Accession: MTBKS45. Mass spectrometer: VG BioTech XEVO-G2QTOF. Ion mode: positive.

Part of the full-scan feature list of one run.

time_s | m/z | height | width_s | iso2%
145 | 159.964 | 4.0e2 | 3 | -
145 | 158.082 | 3.8e2 | 3 | -
146 | 158.004 | 5.4e2 | 4 | -
146 | 89.505 | 3.4e2 | 1 | -
146 | 389.041 | 3.4e2 | 2 | -
147 | 333.061 | 4.0e2 | 1 | -
147 | 227.103 | 5.3e2 | 2 | -
147 | 317.085 | 7.1e2 | 1 | -
147 | 319.136 | 6.2e2 | 4 | -
147 | 342.214 | 6.1e2 | 1 | -
147 | 162.055 | 3.6e2 | 1 | -
148 | 225.076 | 4.7e2 | 1 | -
148 | 349.026 | 3.5e2 | 1 | -
148 | 109.030 | 3.6e2 | 3 | -
148 | 158.001 | 3.8e2 | 1 | -
148 | 85.030 | 3.4e2 | 0 | -
148 | 223.054 | 8.2e2 | 2 | -
149 | 202.109 | 3.4e2 | 1 | -
149 | 112.019 | 5.4e2 | 1 | -
149 | 319.140 | 7.4e2 | 1 | -
149 | 113.965 | 6.9e2 | 3 | -
150 | 156.968 | 4.3e2 | 2 | -
150 | 342.213 | 5.5e2 | 1 | -
150 | 112.077 | 3.5e2 | 0 | -
150 | 319.135 | 7.7e2 | 2 | -
150 | 171.150 | 3.8e2 | 1 | -
151 | 199.986 | 3.7e2 | 1 | -
151 | 342.208 | 6.3e2 | 1 | -
151 | 169.978 | 5.3e2 | 4 | -
151 | 199.989 | 4.9e2 | 0 | -
151 | 154.992 | 3.8e2 | 1 | -
151 | 206.044 | 7.0e2 | 2 | -
151 | 225.078 | 4.1e2 | 1 | -
151 | 89.508 | 4.1e2 | 2 | -
152 | 89.508 | 5.3e2 | 1 | -
152 | 319.131 | 4.1e2 | 1 | -
153 | 184.986 | 4.3e2 | 1 | -
153 | 112.019 | 3.9e2 | 1 | -
153 | 355.116 | 8.1e2 | 2 | -
154 | 112.077 | 4.8e2 | 4 | -
154 | 159.965 | 3.3e2 | 2 | -
154 | 89.506 | 3.7e2 | 2 | -
155 | 166.085 | 5.5e2 | 2 | -
155 | 96.962 | 4.6e2 | 2 | -
155 | 155.071 | 3.4e2 | 1 | -
155 | 229.154 | 5.0e2 | 1 | -
155 | 199.061 | 7.6e2 | 2 | -
156 | 120.079 | 5.0e2 | 1 | -
156 | 169.978 | 5.7e2 | 5 | -
156 | 166.088 | 4.3e2 | 2 | -
156 | 156.965 | 3.5e2 | 1 | -
156 | 199.989 | 4.3e2 | 3 | -
158 | 171.993 | 5.0e2 | 3 | -
158 | 112.019 | 5.1e2 | 5 | -
158 | 171.149 | 3.6e2 | 2 | -
159 | 156.966 | 4.3e2 | 2 | -
159 | 184.984 | 4.1e2 | 1 | -
159 | 154.992 | 4.0e2 | 1 | -
159 | 400.146 | 4.6e2 | 1 | -
160 | 279.094 | 3.7e2 | 1 | -
160 | 182.986 | 7.0e2 | 7 | -
160 | 89.507 | 3.5e2 | 1 | -
161 | 110.522 | 3.3e2 | 1 | -
162 | 158.004 | 5.6e2 | 5 | -
162 | 169.978 | 5.2e2 | 1 | -
162 | 239.150 | 6.3e2 | 3 | -
163 | 284.994 | 5.7e2 | 1 | -
163 | 213.038 | 5.4e2 | 2 | -
163 | 286.000 | 3.6e2 | 1 | -
163 | 154.991 | 3.7e2 | 1 | -
164 | 159.965 | 3.5e2 | 2 | -
164 | 89.508 | 4.3e2 | 2 | -
164 | 169.979 | 5.3e2 | 4 | -
166 | 113.965 | 6.4e2 | 9 | -
166 | 154.992 | 3.4e2 | 1 | -
166 | 171.994 | 4.9e2 | 2 | -
167 | 112.019 | 4.5e2 | 2 | -
167 | 89.507 | 4.9e2 | 1 | -
168 | 158.006 | 4.4e2 | 1 | -
168 | 118.067 | 3.3e2 | 2 | -
168 | 160.096 | 4.9e2 | 1 | -
168 | 159.965 | 3.3e2 | 3 | -
169 | 175.086 | 3.5e2 | 1 | -
169 | 307.170 | 7.5e2 | 2 | -
169 | 158.004 | 6.3e2 | 1 | -
169 | 203.082 | 5.0e2 | 1 | -
169 | 170.060 | 5.0e2 | 2 | -
169 | 220.086 | 3.4e2 | 1 | -
169 | 221.094 | 4.8e2 | 2 | -
169 | 277.168 | 7.5e2 | 2 | -
169 | 258.010 | 5.1e2 | 1 | -
169 | 192.067 | 8.2e2 | 2 | -
170 | 278.165 | 3.3e2 | 1 | -
170 | 162.056 | 3.8e2 | 1 | -
170 | 207.106 | 4.2e2 | 1 | -
170 | 203.085 | 3.4e2 | 2 | -
170 | 209.093 | 6.4e2 | 2 | -
170 | 347.134 | 3.6e2 | 2 | -
171 | 89.509 | 3.6e2 | 1 | -
171 | 199.989 | 3.5e2 | 2 | -
